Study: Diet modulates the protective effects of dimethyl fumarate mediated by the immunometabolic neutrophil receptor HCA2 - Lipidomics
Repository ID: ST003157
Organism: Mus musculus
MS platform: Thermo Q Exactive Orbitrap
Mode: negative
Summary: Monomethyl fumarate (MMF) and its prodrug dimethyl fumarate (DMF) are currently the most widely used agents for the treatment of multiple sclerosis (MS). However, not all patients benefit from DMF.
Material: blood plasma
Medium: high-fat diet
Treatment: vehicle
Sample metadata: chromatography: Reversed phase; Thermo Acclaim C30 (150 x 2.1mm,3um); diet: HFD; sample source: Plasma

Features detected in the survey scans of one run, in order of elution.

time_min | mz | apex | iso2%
15.10 | 981.655 | 2.3e5 | -
15.10 | 1959.257 | 2.3e5 | -
15.10 | 916.636 | 2.3e5 | -
15.10 | 1689.274 | 2.1e5 | -
15.10 | 892.648 | 2.1e5 | -
15.10 | 1049.640 | 1.9e5 | -
15.10 | 1113.564 | 1.7e5 | -
15.10 | 2095.230 | 1.2e5 | -
15.10 | 2026.242 | 1.1e5 | -
15.10 | 991.607 | 1.0e5 | -
15.10 | 943.674 | 9.9e4 | -
15.10 | 1027.595 | 9.1e4 | -
15.10 | 1067.560 | 8.5e4 | -
15.10 | 1029.606 | 8.5e4 | -
15.10 | 2052.251 | 8.1e4 | 97
15.10 | 686.426 | 7.9e4 | -
15.15 | 916.568 | 6.2e5 | 15
15.15 | 1171.598 | 6.0e5 | 20
15.15 | 830.674 | 4.6e5 | -
15.15 | 1567.252 | 4.0e5 | 49
15.15 | 977.591 | 3.6e5 | -
15.15 | 984.556 | 3.5e5 | 23
15.15 | 883.693 | 3.0e5 | 22
15.15 | 1052.543 | 2.4e5 | -
15.15 | 1045.578 | 2.2e5 | -
15.15 | 680.620 | 1.8e5 | -
15.15 | 984.625 | 1.5e5 | -
15.15 | 1375.559 | 1.5e5 | -
15.15 | 999.572 | 1.3e5 | -
15.15 | 1120.598 | 1.3e5 | -
15.15 | 1586.951 | 1.1e5 | -
15.15 | 1011.662 | 9.6e4 | -
15.15 | 1186.617 | 8.6e4 | -
15.15 | 726.627 | 7.8e4 | -
15.15 | 1768.293 | 7.6e4 | -
15.15 | 1165.580 | 6.2e4 | -
15.20 | 1102.852 | 7.2e5 | 30
15.20 | 707.596 | 5.4e5 | 14
15.20 | 680.577 | 4.8e5 | 41
15.20 | 868.690 | 4.7e5 | -
15.20 | 1239.585 | 3.8e5 | 22
15.20 | 734.632 | 3.8e5 | -
15.20 | 1641.336 | 3.6e5 | 67
15.20 | 938.784 | 3.4e5 | -
15.20 | 912.635 | 2.5e5 | -
15.20 | 1709.324 | 2.5e5 | 79
15.20 | 1307.573 | 2.5e5 | 29
15.20 | 1777.313 | 2.1e5 | -
15.20 | 896.681 | 2.0e5 | -
15.20 | 976.584 | 1.8e5 | -
15.20 | 1845.297 | 1.8e5 | 84
15.20 | 1093.581 | 1.6e5 | -
15.20 | 1117.628 | 1.6e5 | -
15.20 | 784.621 | 1.5e5 | -
15.20 | 1120.531 | 1.4e5 | -
15.20 | 1914.289 | 1.2e5 | -
15.20 | 980.623 | 1.1e5 | -
15.20 | 1667.349 | 1.1e5 | -
15.20 | 1181.553 | 1.1e5 | -
15.20 | 1982.270 | 1.0e5 | -
15.20 | 1229.556 | 9.0e4 | -
15.20 | 1097.594 | 8.7e4 | -
15.20 | 792.558 | 8.4e4 | -
15.20 | 1044.573 | 7.9e4 | -
15.20 | 1188.517 | 7.6e4 | -
15.20 | 1095.582 | 5.6e4 | -
15.25 | 990.650 | 5.6e5 | 21
15.25 | 936.674 | 4.5e5 | 16
15.25 | 1058.638 | 1.9e5 | -
15.25 | 936.614 | 1.8e5 | -
15.25 | 908.596 | 1.7e5 | -
15.25 | 972.570 | 1.6e5 | -
15.25 | 938.609 | 1.4e5 | -
15.25 | 1443.548 | 1.3e5 | -
15.25 | 654.606 | 1.1e5 | -
15.25 | 1321.589 | 1.1e5 | -
15.25 | 1161.570 | 8.6e4 | -
15.25 | 1004.662 | 8.4e4 | -
15.25 | 1256.573 | 7.9e4 | -
15.25 | 1297.545 | 7.3e4 | -
15.25 | 827.567 | 6.9e4 | -
15.25 | 1457.564 | 6.9e4 | -
15.25 | 1112.559 | 6.7e4 | -
15.28 | 1239.832 | 2.7e5 | -
15.28 | 772.588 | 1.8e5 | -
15.28 | 746.573 | 1.3e5 | -
15.28 | 743.609 | 1.1e5 | -
15.28 | 1511.536 | 7.0e4 | -
15.32 | 776.562 | 1.3e5 | -
15.36 | 824.665 | 1.4e5 | -
15.36 | 994.730 | 1.2e5 | -
15.36 | 1186.742 | 4.4e4 | -
15.36 | 922.584 | 4.3e4 | -
15.39 | 824.581 | 7.5e5 | -
15.39 | 892.569 | 4.0e5 | -
15.39 | 872.582 | 3.4e5 | -
15.39 | 960.556 | 2.7e5 | -
15.39 | 1485.925 | 2.6e5 | -
15.39 | 1028.547 | 1.7e5 | -
15.39 | 940.571 | 1.6e5 | -
15.39 | 1498.929 | 1.4e5 | -
15.39 | 794.609 | 1.4e5 | -
15.39 | 905.685 | 1.3e5 | -
15.39 | 1008.558 | 1.2e5 | -
15.39 | 1096.533 | 1.1e5 | -
15.39 | 1232.504 | 9.6e4 | -
15.39 | 1076.544 | 8.7e4 | -
15.39 | 1164.519 | 8.0e4 | -
15.39 | 888.616 | 6.5e4 | -
15.39 | 1300.492 | 6.5e4 | -
15.44 | 664.591 | 6.9e5 | 10
15.44 | 964.634 | 6.8e5 | 15
15.44 | 1076.837 | 5.9e5 | 27
15.44 | 618.585 | 5.0e5 | -
15.44 | 750.547 | 4.3e5 | -
15.44 | 968.714 | 3.6e5 | -
15.44 | 842.675 | 3.3e5 | -
15.44 | 910.598 | 2.2e5 | -
15.44 | 1032.621 | 2.1e5 | -
15.44 | 944.559 | 1.8e5 | -
15.44 | 978.646 | 1.8e5 | -
15.44 | 765.606 | 1.7e5 | -
15.44 | 946.556 | 1.7e5 | -
15.44 | 882.579 | 1.7e5 | -
15.44 | 912.595 | 1.7e5 | -
15.44 | 654.562 | 1.7e5 | -
15.44 | 950.567 | 1.5e5 | -
15.44 | 620.601 | 1.3e5 | -
15.44 | 850.645 | 1.2e5 | -
15.44 | 943.644 | 1.1e5 | -
15.44 | 1100.610 | 1.1e5 | -
15.44 | 1036.701 | 9.6e4 | -
15.44 | 927.577 | 9.0e4 | -
15.44 | 928.583 | 8.6e4 | -
15.44 | 886.617 | 8.2e4 | -
15.44 | 1018.556 | 7.1e4 | -
15.44 | 941.687 | 4.6e4 | -
15.44 | 315.042 | 4.5e4 | -
15.44 | 311.202 | 3.7e4 | -
15.44 | 495.479 | 3.7e4 | -
15.49 | 910.658 | 8.3e5 | -
15.49 | 894.662 | 4.3e5 | -
15.49 | 814.680 | 4.1e5 | -
15.49 | 866.630 | 3.8e5 | -
15.49 | 890.630 | 1.6e5 | -
15.49 | 1003.608 | 1.3e5 | 22
15.49 | 1046.634 | 9.3e4 | -
15.49 | 1670.357 | 7.9e4 | -
15.49 | 1347.606 | 7.8e4 | -
15.49 | 880.691 | 7.8e4 | -
15.49 | 857.764 | 7.6e4 | -
15.49 | 934.617 | 7.1e4 | -
15.49 | 962.649 | 6.6e4 | -
15.49 | 852.653 | 6.0e4 | -
15.49 | 1275.557 | 5.9e4 | -
15.49 | 1114.621 | 5.7e4 | -
15.49 | 1017.624 | 3.6e4 | -
15.54 | 1129.628 | 6.0e5 | 32
15.54 | 1197.616 | 4.6e5 | 29
15.54 | 1265.602 | 3.4e5 | 33
15.54 | 1333.589 | 2.2e5 | -
15.54 | 1469.564 | 1.3e5 | -
15.54 | 1075.658 | 1.2e5 | -
15.54 | 1007.671 | 1.1e5 | -
15.54 | 983.622 | 1.0e5 | -
15.54 | 1139.584 | 9.6e4 | -
15.54 | 1211.633 | 9.6e4 | 41
15.54 | 1143.644 | 9.1e4 | -
15.54 | 1071.595 | 8.5e4 | -
15.54 | 1187.585 | 7.9e4 | -
15.54 | 1119.596 | 7.7e4 | -
15.54 | 901.705 | 7.3e4 | -
15.54 | 1279.620 | 7.2e4 | -
15.54 | 1323.561 | 6.9e4 | -
15.54 | 814.601 | 6.4e4 | -
15.54 | 1207.570 | 6.0e4 | -
15.54 | 1806.326 | 5.6e4 | -
15.54 | 1214.600 | 5.5e4 | -
15.54 | 1010.641 | 5.3e4 | -
15.54 | 1146.613 | 5.0e4 | -
15.54 | 1874.314 | 4.7e4 | -
15.54 | 1257.577 | 4.7e4 | -
15.54 | 1325.563 | 4.4e4 | -
15.54 | 1484.586 | 3.5e4 | -
15.58 | 1161.738 | 2.2e5 | 27
15.58 | 915.637 | 9.9e4 | -
15.58 | 1051.611 | 9.7e4 | -
15.58 | 1551.570 | 4.8e4 | -
15.58 | 798.603 | 4.5e4 | -
15.58 | 1123.612 | 4.1e4 | -
15.58 | 2011.293 | 4.0e4 | -
15.58 | 1350.572 | 3.9e4 | -
15.58 | 1418.568 | 3.8e4 | -
15.58 | 605.890 | 3.8e4 | -
15.58 | 782.835 | 3.5e4 | -
15.60 | 527.481 | 2.1e5 | -
15.60 | 1401.577 | 1.5e5 | 48
15.60 | 1537.553 | 8.7e4 | -
15.60 | 1255.572 | 6.8e4 | -
15.60 | 908.678 | 6.6e4 | -
